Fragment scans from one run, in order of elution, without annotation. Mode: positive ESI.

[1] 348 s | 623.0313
strong (>30%): 540.003 623.032 477.984 558.014
medium (5-30%): 475.989 393.962 455.981 413.969 415.965 331.942 541.005 351.950 457.979 289.926 228.964
weak (<5%): 287.933 478.987 329.947 353.943 395.956 125.959 311.934 269.920 274.913 352.933

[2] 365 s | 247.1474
strong (>30%): 124.055
medium (5-30%): 148.058 83.021 107.025 120.049 154.046 165.089 125.059
weak (<5%): 149.059

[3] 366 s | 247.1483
strong (>30%): 124.054
medium (5-30%): 148.057 107.025 120.047 165.088 125.057 83.021
weak (<5%): 70.022 154.043 189.089

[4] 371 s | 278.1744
strong (>30%): 191.062 218.087 117.036 105.034 205.077 233.113 178.052 179.060 91.016 155.059 203.064
medium (5-30%): 129.040 278.175 204.069 192.065 115.022 217.081 141.037 156.059 206.081 219.092 130.041 84.041 128.924 193.077 207.090 231.100 153.039 97.063 95.047 79.016 234.122 128.030

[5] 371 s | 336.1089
strong (>30%): 104.957 336.107
medium (5-30%): 186.971 90.940 184.865 172.954
weak (<5%): 254.966 176.040 308.086

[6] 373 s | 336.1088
strong (>30%): 104.956 336.106
medium (5-30%): 186.972 90.938
weak (<5%): 176.040 172.953 184.864 254.970

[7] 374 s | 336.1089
strong (>30%): 104.957 336.108
medium (5-30%): 186.972 184.864 90.938
weak (<5%): 254.966 106.929

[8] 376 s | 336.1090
strong (>30%): 104.957 336.108
medium (5-30%): 186.972 90.939 184.867 172.954
weak (<5%): 254.120

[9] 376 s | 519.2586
strong (>30%): 519.258
medium (5-30%): 123.083 104.956 444.376
weak (<5%): 517.470 184.863 228.964 446.391 186.969 124.087 380.343 188.942 445.383

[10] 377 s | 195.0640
strong (>30%): 138.036
medium (5-30%): 195.065 110.036 123.010 83.021
weak (<5%): 109.005 98.022 82.012 139.037 69.003 136.019 70.022 124.080 154.043

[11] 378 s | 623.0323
strong (>30%): 540.004 623.033 477.985 558.015
medium (5-30%): 475.989 393.962 413.972 455.981 415.966 331.944 541.009 351.950 289.929 457.976 228.963 269.922
weak (<5%): 290.913 478.975 373.952 559.017 353.942 395.958 311.935 287.934

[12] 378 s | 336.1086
strong (>30%): 104.956 336.107
medium (5-30%): 186.970 172.953 184.865
weak (<5%): 90.939

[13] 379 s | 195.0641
strong (>30%): 138.036
medium (5-30%): 110.037 195.064 123.009 109.004 83.021
weak (<5%): 69.002 139.037 98.023 154.046 111.021

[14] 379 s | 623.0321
strong (>30%): 540.003 623.031 477.984 558.013
medium (5-30%): 475.990 393.961 455.981 415.965 331.942 413.971 541.004 351.948 228.963 289.928 457.977 287.934 373.957
weak (<5%): 329.944 353.943 290.913 416.956 371.959 269.920 333.939 274.916 349.950 391.965

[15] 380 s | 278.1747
strong (>30%): 191.061 233.113 218.087 117.036 105.033 91.016 205.077 192.066 203.064 155.056 179.061
medium (5-30%): 178.052 278.174 204.071 193.076 128.922 129.037 206.082 115.020 219.094 106.036 92.021 190.054 207.097 234.114 217.079 180.061

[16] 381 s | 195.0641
strong (>30%): 138.035
medium (5-30%): 195.065 110.037 123.009 83.020 109.004
weak (<5%): 139.038 70.022 81.004 69.002 154.045

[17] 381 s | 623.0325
strong (>30%): 540.003 623.032 477.984 558.015
medium (5-30%): 475.990 455.981 393.964 413.969 415.963 331.942 228.961 541.006 351.951 289.928 457.975 287.931 353.944 290.913
weak (<5%): 333.937 391.967 478.984 411.975 269.922 245.918

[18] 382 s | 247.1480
strong (>30%): 124.054 148.059
medium (5-30%): 80.907 107.026 184.864 120.047 82.905 125.056 165.086

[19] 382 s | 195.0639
strong (>30%): 138.035
medium (5-30%): 195.065 110.036 123.009 109.004 83.021
weak (<5%): 139.038 69.002 70.023 154.049 97.002

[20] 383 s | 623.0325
strong (>30%): 540.004 623.030 477.984 558.014
medium (5-30%): 393.962 475.987 455.982 413.969 331.942 415.965 228.962 541.007 351.949 457.978 289.928 329.944 290.913
weak (<5%): 125.959 269.919 291.924 395.957 373.958 478.987 309.938 287.932 353.946 333.937

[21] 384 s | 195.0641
strong (>30%): 138.035
medium (5-30%): 110.036 123.009 195.064 83.021 109.005
weak (<5%): 139.034 81.007

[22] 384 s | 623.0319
strong (>30%): 540.004 623.031 477.985 558.015
medium (5-30%): 455.982 393.961 475.989 413.970 415.964 541.005 351.951 331.942 289.928 228.963 457.978 291.923 125.960
weak (<5%): 333.938 329.948 478.980 290.912 274.916 353.942 559.019 395.960 287.935 269.922

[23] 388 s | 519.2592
strong (>30%): 519.258
medium (5-30%): 123.083 184.864 517.470 446.397
weak (<5%): 444.379 128.923 104.955 517.365 186.973 447.397

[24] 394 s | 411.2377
strong (>30%): 329.231
medium (5-30%): 330.234 184.864 104.956 186.970 176.985 237.095 186.863 329.142 244.827

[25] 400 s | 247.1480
strong (>30%): 124.054
medium (5-30%): 148.058 165.088 107.026 184.863 80.908 125.057
weak (<5%): 104.956 120.048

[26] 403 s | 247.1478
strong (>30%): 124.054
medium (5-30%): 148.057 165.088 184.864 107.025
weak (<5%): 80.907 98.026 166.982 120.047 125.062

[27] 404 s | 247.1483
strong (>30%): 124.054
medium (5-30%): 148.057 107.025 184.863 165.086 125.056 154.044

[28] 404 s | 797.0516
strong (>30%): 797.053
medium (5-30%): 753.274 758.761 795.531 435.947 761.020 268.980 413.264 184.864 284.802 157.094 793.294 351.208 699.473 244.937 519.255 525.341 157.074 535.198

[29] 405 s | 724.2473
strong (>30%): 685.437 686.437 724.246
medium (5-30%): 687.447 184.864 467.299
weak (<5%): 228.963 721.495 346.781 186.969 699.992 230.936 519.254 409.255 284.798 525.841

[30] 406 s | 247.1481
strong (>30%): 124.054
medium (5-30%): 148.058 184.864 165.089 83.020 80.907 104.957 125.058
weak (<5%): 189.092

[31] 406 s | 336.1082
strong (>30%): 104.957 336.108
medium (5-30%): 184.865 186.971 172.953 254.966 90.938 176.040
weak (<5%): 93.031 308.082

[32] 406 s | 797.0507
strong (>30%): 797.051
medium (5-30%): 754.019 641.442 753.274 334.867 738.505 795.547 571.391 750.254 782.038 473.974 99.044 753.042 583.885 753.006 228.963
weak (<5%): 467.305 612.912 681.153 739.262 409.257 519.266 761.014 416.267 753.777 177.089 670.946 739.003 612.415 760.777 554.365 782.310 447.296 551.695 186.101 649.864

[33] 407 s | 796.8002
strong (>30%): 796.801
medium (5-30%): 753.262 184.864 760.782 228.962 435.279 753.517 584.396 739.005 583.400 749.763 446.705 535.197 750.020 757.521 254.967 724.754 496.321 284.802 583.899 724.243 775.527 699.978 738.504 793.539 302.845 186.967 366.801 377.237 347.781

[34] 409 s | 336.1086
strong (>30%): 104.956 336.108 184.865
medium (5-30%): 186.970 172.952 308.074
weak (<5%): 90.936 176.041 121.066 185.863

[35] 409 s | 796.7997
strong (>30%): 796.801
medium (5-30%): 739.000 753.520 793.145 753.268 583.380 525.346 753.023 749.765 757.522 753.774 184.863 104.959 493.327 513.349 519.255 760.773 438.778 783.045 641.939 642.432 284.798 739.497
weak (<5%): 794.326 794.051 793.527 186.098 446.709 738.789 185.862 186.973 554.867 754.019 525.847 761.028 513.003

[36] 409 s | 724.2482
strong (>30%): 685.438 686.441 724.247
medium (5-30%): 687.448 228.962
weak (<5%): 186.971 184.867 583.392 409.266 380.234 551.323 722.501 551.503 670.462 351.207 421.120

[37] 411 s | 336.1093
strong (>30%): 336.109 104.956
medium (5-30%): 184.862 186.970 90.938 176.041 172.952
weak (<5%): 309.078 175.005 254.962

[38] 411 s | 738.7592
strong (>30%): 738.761
medium (5-30%): 724.247 724.498 735.510 736.100 723.997 735.307 268.985 735.904 725.001 446.725 228.963 519.259 184.862 346.781 284.797
weak (<5%): 736.504 104.957 525.864 358.222 273.167 454.958 725.257

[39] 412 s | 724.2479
strong (>30%): 685.437 686.442 724.247
medium (5-30%): 184.865 687.445 186.969
weak (<5%): 380.232 607.394 228.964 720.755 266.874 721.391 435.288 140.039 496.823 346.776 284.796 583.894 366.804 552.327 308.871 641.940 493.313 214.948 322.190 513.009

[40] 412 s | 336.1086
strong (>30%): 104.956 336.107
medium (5-30%): 184.864 186.970 90.938 172.954 308.073 185.867
weak (<5%): 254.972 176.042

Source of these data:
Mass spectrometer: impact HD
Run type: pooled QC
Title: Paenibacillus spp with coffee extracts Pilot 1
